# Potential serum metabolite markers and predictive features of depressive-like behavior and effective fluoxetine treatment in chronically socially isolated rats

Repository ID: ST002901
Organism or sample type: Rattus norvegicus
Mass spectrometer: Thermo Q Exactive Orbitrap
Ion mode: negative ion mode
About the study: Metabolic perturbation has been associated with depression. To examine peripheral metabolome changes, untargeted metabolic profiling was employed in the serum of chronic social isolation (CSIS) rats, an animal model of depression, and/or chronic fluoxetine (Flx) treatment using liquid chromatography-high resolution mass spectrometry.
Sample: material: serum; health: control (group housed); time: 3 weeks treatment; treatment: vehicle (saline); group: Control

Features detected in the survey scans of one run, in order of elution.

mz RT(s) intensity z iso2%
162.9791 321 1.4e4 - -
146.9842 321 1.3e4 - -
171.8325 321 1.3e4 - -
423.1300 321 8.6e3 - -
456.0719 325 6.4e4 - -
429.0820 325 5.6e4 - -
120.9978 325 2.1e4 - -
286.0389 325 1.7e4 - -
277.0022 328 3.8e5 1 4
160.8430 328 8.7e4 - -
148.0415 328 5.5e4 - -
521.0715 328 4.9e4 - -
197.0461 328 4.5e4 - -
337.0386 328 4.1e4 - -
187.8618 328 2.6e4 - -
89.0189 328 2.4e4 - -
307.9695 328 2.3e4 - -
255.8223 328 2.1e4 - -
293.1100 328 2.1e4 - -
153.0316 328 1.7e4 - -
133.0146 328 1.3e4 - -
329.0447 328 1.3e4 - -
145.9247 328 1.0e4 - -
123.0101 328 9.7e3 - -
182.0229 328 8.4e3 - -
349.0888 331 4.3e5 1 -
111.0213 331 2.8e5 - -
230.1148 331 2.8e5 1 -
110.0260 331 2.6e5 - -
472.0664 331 2.2e5 1 -
331.0782 331 1.5e5 1 -
375.1296 331 1.5e5 1 -
419.0943 331 1.5e5 1 -
200.0571 331 1.4e5 - -
363.1044 331 1.1e5 1 -
487.1317 331 1.1e5 - -
152.0363 331 9.7e4 - -
162.8401 331 9.4e4 - -
523.1082 331 9.4e4 - -
140.0365 331 9.3e4 - -
406.9633 331 8.6e4 - -
404.9665 331 8.5e4 - -
122.0260 331 8.2e4 - -
244.0285 331 5.6e4 - -
244.0595 331 4.8e4 - -
474.1849 331 4.7e4 - -
164.8370 331 3.9e4 - -
280.9505 331 3.8e4 - -
311.0499 331 3.7e4 - -
371.0054 331 3.4e4 - -
365.0657 331 3.3e4 - -
124.0416 331 2.9e4 - -
169.8350 331 2.9e4 - -
408.9603 331 2.5e4 - -
357.0551 331 2.5e4 - -
391.0999 331 2.4e4 - -
60.7666 331 2.4e4 - -
341.0796 331 2.4e4 - -
82.0302 331 2.3e4 - -
495.1178 331 2.0e4 - -
69.7611 331 1.8e4 - -
141.8692 331 1.8e4 - -
189.8589 331 1.6e4 - -
294.0653 331 1.6e4 - -
291.0985 331 1.6e4 - -
287.0772 331 1.5e4 - -
187.1096 331 1.4e4 - -
326.1875 331 1.3e4 - -
357.0746 331 1.2e4 - -
204.9449 331 9.7e3 - -
86.0001 335 3.0e5 - -
475.0662 335 1.1e5 - -
318.0207 335 7.6e4 - -
513.1362 335 6.2e4 - -
367.0452 335 3.9e4 - -
505.0769 335 3.7e4 - -
123.9721 335 3.5e4 - -
151.0271 335 3.4e4 - -
320.0176 335 3.1e4 - -
583.2554 335 3.0e4 - -
297.9558 335 2.1e4 - -
383.0807 335 2.0e4 - -
79.9573 335 1.4e4 - -
125.8744 335 1.4e4 - -
101.9348 335 1.4e4 - -
278.0702 335 9.5e3 - -
160.0414 338 5.3e5 - -
91.0043 338 4.5e5 - -
261.0073 338 3.2e5 1 3
112.9869 338 3.0e5 - -
173.0099 338 2.2e5 1 -
424.1031 338 1.8e5 1 -
269.0666 338 1.8e5 1 -
536.2094 338 1.3e5 1 -
71.0139 338 8.2e4 - -
135.9721 338 7.0e4 - -
152.9986 338 5.1e4 - -
525.2697 338 4.9e4 1 -
150.0240 338 4.0e4 - -
79.9567 338 3.5e4 - -
159.0338 338 3.4e4 - -
85.0299 338 3.1e4 - -
485.9781 338 3.0e4 - -
469.0016 338 1.7e4 - -
118.9054 342 1.6e5 - -
246.9918 342 1.1e5 - -
481.0017 342 9.2e4 - -
158.0468 342 7.6e4 - -
188.9870 342 6.3e4 - -
472.0012 342 4.8e4 - -
516.1390 342 4.2e4 - -
324.9746 342 3.3e4 - -
502.0118 342 3.3e4 - -
89.0131 342 2.3e4 - -
60.0004 342 1.8e4 - -
380.1747 342 1.6e4 - -
194.9612 342 1.6e4 - -
111.0101 342 1.5e4 - -
165.0202 342 1.2e4 - -
173.0575 345 5.0e5 1 5
92.0351 345 2.2e5 - -
231.0989 345 1.8e5 1 -
533.1444 345 1.5e5 1 -
567.1290 345 1.1e5 - -
473.1809 345 8.8e4 - -
236.9714 345 5.8e4 - -
470.3487 345 3.9e4 - -
755.2896 345 3.7e4 - -
264.1088 345 3.3e4 - -
359.1347 345 3.2e4 - -
236.0526 345 2.1e4 - -
558.1285 345 1.2e4 - -
414.0959 345 1.0e4 - -
279.1088 345 9.7e3 - -
232.9764 348 3.9e5 - -
308.1173 348 2.1e5 1 -
619.2721 348 1.5e5 1 9
206.0827 348 1.3e5 - -
235.0686 348 1.2e5 - -
155.0474 348 9.0e4 - -
157.0377 348 8.3e4 - -
653.2570 348 7.5e4 1 -
362.1013 348 7.3e4 - -
507.1650 348 7.0e4 - -
311.0771 348 4.3e4 - -
399.1475 348 4.0e4 - -
364.0168 348 3.9e4 - -
138.0320 348 3.6e4 - -
109.0308 348 3.4e4 - -
364.0980 348 2.5e4 - -
663.2843 348 2.4e4 - -
629.2989 348 2.2e4 - -
164.0729 348 2.1e4 - -
149.0618 348 1.5e4 - -
168.0827 348 8.3e3 - -
389.1202 351 3.4e5 1 5
89.0222 351 2.0e5 - -
336.1518 351 2.0e5 - -
282.1346 351 1.6e5 1 -
208.0621 351 7.9e4 - -
186.0931 351 7.1e4 - -
89.0472 351 5.0e4 - -
144.0830 351 4.6e4 - -
159.0308 351 3.9e4 - -
276.0182 351 3.6e4 - -
502.1567 351 3.1e4 - -
303.0542 351 3.0e4 - -
432.1510 351 2.7e4 - -
335.1343 351 2.4e4 - -
411.1021 351 2.2e4 - -
511.2548 351 2.2e4 - -
424.1431 351 1.8e4 - -
216.1097 351 1.8e4 - -
188.0936 351 1.6e4 - -
291.1584 351 1.6e4 - -
292.0857 351 1.6e4 - -
119.0264 351 1.5e4 - -
204.0705 351 1.5e4 - -
173.0465 351 1.4e4 - -
156.0063 351 1.2e4 - -
450.1078 351 1.1e4 - -
472.0790 351 9.7e3 - -
839.4015 355 6.5e4 - -
185.0575 355 5.5e4 - -
444.3330 355 5.3e4 - -
209.0131 355 1.9e4 - -
218.0355 355 1.2e4 - -
157.0517 355 9.0e3 - -
132.8691 358 3.5e5 - -
251.0861 358 2.2e5 1 -
204.0518 358 1.9e5 - -
805.4171 358 1.8e5 1 14
219.0321 358 4.5e4 - -
217.0529 358 3.8e4 - -
138.0320 358 3.7e4 - -
230.0130 358 3.5e4 - -
261.0728 358 3.5e4 - -
747.5186 358 3.4e4 1 -
93.0101 358 3.2e4 - -
773.5342 358 2.7e4 - -
364.0520 358 2.5e4 - -
94.0055 358 1.8e4 - -
108.0467 358 1.8e4 - -
233.0476 358 1.4e4 - -
195.0339 358 1.2e4 - -
113.9901 358 1.1e4 - -
579.3908 358 1.0e4 - -
353.2004 358 9.4e3 - -
144.0466 361 3.1e5 - -
188.0360 361 2.9e5 - -
301.0564 361 2.6e5 1 -
133.0154 361 1.7e5 - -
280.0785 361 1.7e5 - -
75.0089 361 1.4e5 - -
347.0983 361 9.8e4 - -
137.0368 361 4.9e4 - -
477.1040 361 4.5e4 - -
205.0362 361 4.3e4 - -
190.0729 361 4.2e4 - -
315.0834 361 3.7e4 - -
332.0735 361 3.3e4 - -
173.0938 361 3.1e4 - -
199.0731 361 2.9e4 - -
253.0355 361 2.6e4 - -
350.1277 361 2.5e4 - -
544.2145 361 2.4e4 - -
259.9628 361 2.2e4 - -
236.0603 361 1.9e4 - -
389.1609 361 1.5e4 - -
137.9878 361 1.5e4 - -
218.0808 361 1.0e4 - -
173.9633 361 1.0e4 - -
149.0254 361 8.7e3 - -
510.2299 365 1.3e5 1 -
280.0859 365 1.0e5 - -
481.1828 365 4.7e4 - -
89.0153 365 2.7e4 - -
416.1232 365 2.7e4 - -
292.1560 365 2.2e4 - -
382.1718 365 1.7e4 - -
105.0240 365 1.1e4 - -
440.1767 365 1.0e4 - -
237.0074 365 8.8e3 - -
85.0047 365 8.0e3 - -
585.2875 368 5.4e5 1 6
248.1504 368 3.4e5 1 -
299.1572 368 2.8e5 1 -
447.1339 368 1.9e5 1 -
152.1091 368 1.3e5 1 -
115.0778 368 9.6e4 - -
398.1667 368 8.5e4 1 -
592.3045 368 7.1e4 1 -
377.1176 368 6.0e4 1 -
390.1575 368 5.5e4 1 -
740.2814 368 5.5e4 - -
140.1093 368 4.8e4 - -
607.2693 368 4.1e4 - -
179.1159 368 4.0e4 - -
594.2040 368 4.0e4 - -
454.0443 368 3.3e4 - -
393.0365 368 3.1e4 - -
360.1276 368 2.9e4 - -
392.0654 368 2.9e4 - -
110.0988 368 2.6e4 - -
136.0416 368 2.6e4 - -
134.0988 368 2.4e4 - -
254.1643 368 2.3e4 - -
124.0416 368 2.3e4 - -
194.1193 368 2.3e4 - -
230.1400 368 1.8e4 - -
423.1298 368 1.6e4 - -
412.1822 368 1.6e4 - -
73.0365 368 1.3e4 - -
298.1537 368 1.2e4 - -
420.1487 368 1.0e4 - -
246.9919 371 4.9e5 - -
286.0025 371 3.7e5 - -
92.0351 371 3.0e5 - -
221.0671 371 2.7e5 1 -
328.1168 371 2.4e5 1 35
191.0205 371 1.3e5 - -
468.1720 371 8.7e4 1 -
71.0139 371 8.6e4 - -
305.0334 371 8.5e4 - -
362.1530 371 8.0e4 - -
294.0652 371 6.6e4 - -
288.1088 371 4.8e4 - -
406.1525 371 4.2e4 - -
456.0415 371 2.6e4 - -
350.0990 371 2.2e4 - -
292.1037 371 1.9e4 - -
113.0370 371 1.8e4 - -
433.0684 371 1.8e4 - -
472.2032 371 1.5e4 - -
118.0061 371 1.4e4 - -
155.9531 371 1.2e4 - -
410.1639 371 1.1e4 - -
94.9728 371 1.1e4 - -
80.9753 371 9.2e3 - -
250.0641 375 2.5e5 - -
153.0204 375 1.0e5 - -
252.0612 375 8.4e4 - -
268.0495 375 7.3e4 - -
414.0320 375 5.1e4 - -
276.1086 375 3.3e4 - -
93.0101 375 3.3e4 - -
157.0264 375 3.1e4 - -
248.9218 375 2.6e4 - -
173.0827 375 2.5e4 - -
284.0620 375 1.7e4 - -
723.4973 375 1.6e4 - -
189.9977 375 1.5e4 - -
270.0463 375 1.4e4 - -
115.0162 375 1.2e4 - -
285.0824 375 1.2e4 - -
322.0963 375 1.0e4 - -
458.0383 375 1.0e4 - -
98.0257 375 9.8e3 - -
82.9464 375 9.3e3 - -
103.0411 378 3.0e5 - -
116.9084 378 1.7e5 - -
242.0521 378 1.0e5 - -
109.0308 378 8.9e4 - -
186.0463 378 3.7e4 - -
160.0261 378 3.1e4 - -
379.1609 378 3.1e4 - -
176.0571 378 1.7e4 - -
292.6040 378 1.2e4 - -
86.0002 381 2.6e5 - -
203.0376 381 1.6e5 1 -
187.0426 381 1.6e5 - -
197.8086 381 1.3e5 - -
346.1076 381 8.1e4 - -
278.0701 381 6.0e4 - -
218.0675 381 5.4e4 - -
229.0831 381 4.8e4 - -
89.0336 381 4.2e4 - -
738.5088 381 3.6e4 1 -
293.6299 381 3.4e4 - -
286.6221 381 2.8e4 - -
115.0221 381 2.8e4 - -
348.1124 381 1.7e4 - -
695.4663 381 1.2e4 - -
767.5420 381 1.1e4 - -
482.1337 385 1.4e5 - -
195.8115 385 8.8e4 - -
199.8057 385 5.4e4 - -
312.0580 385 4.9e4 - -
108.0229 385 4.7e4 - -
671.4660 385 2.7e4 - -
742.5397 385 2.5e4 - -
313.0929 388 4.3e5 - -
212.0418 388 3.8e5 - -
247.0631 388 1.1e5 - -
363.1120 388 1.0e5 - -
74.0249 388 6.5e4 - -
263.0578 388 5.7e4 - -
283.0755 388 3.8e4 - -
442.1929 388 3.4e4 - -
117.0320 388 2.5e4 - -
173.0464 388 1.4e4 - -
480.1146 391 5.2e5 1 -
185.0229 391 2.4e5 - -
835.2462 391 2.2e5 - -
710.2671 391 1.2e5 - -
187.0200 391 8.0e4 - -
255.9922 391 6.3e4 - -
131.0362 391 5.7e4 - -
502.0965 391 3.7e4 - -
92.0351 395 3.2e5 - -
246.0078 395 3.0e5 - -
453.0957 395 2.7e5 1 34
228.0103 395 2.0e5 - -
279.6142 395 1.8e5 2 -
266.0672 395 1.4e5 - -
203.0681 395 9.0e4 - -
337.0388 395 8.0e4 - -
173.0575 395 6.5e4 - -
110.9771 395 6.2e4 - -
247.0283 395 6.1e4 - -
157.0156 395 5.4e4 - -
349.0023 395 4.8e4 - -
295.0128 395 4.2e4 - -
391.0881 395 3.4e4 - -
126.9063 395 2.8e4 - -
216.0519 395 2.7e4 - -
133.9930 395 2.3e4 - -
135.0311 395 2.3e4 - -
357.1192 395 1.9e4 - -
219.0514 395 1.5e4 - -
138.9719 395 1.2e4 - -
174.0024 395 1.0e4 - -
132.8691 398 5.4e5 - -
163.0623 398 4.6e5 - -
112.9870 398 4.3e5 - -
119.0362 398 4.0e5 - -
221.9738 398 2.9e5 - -
164.0589 398 2.7e5 - -
126.9372 398 2.4e5 - -
269.0877 398 2.0e5 - -
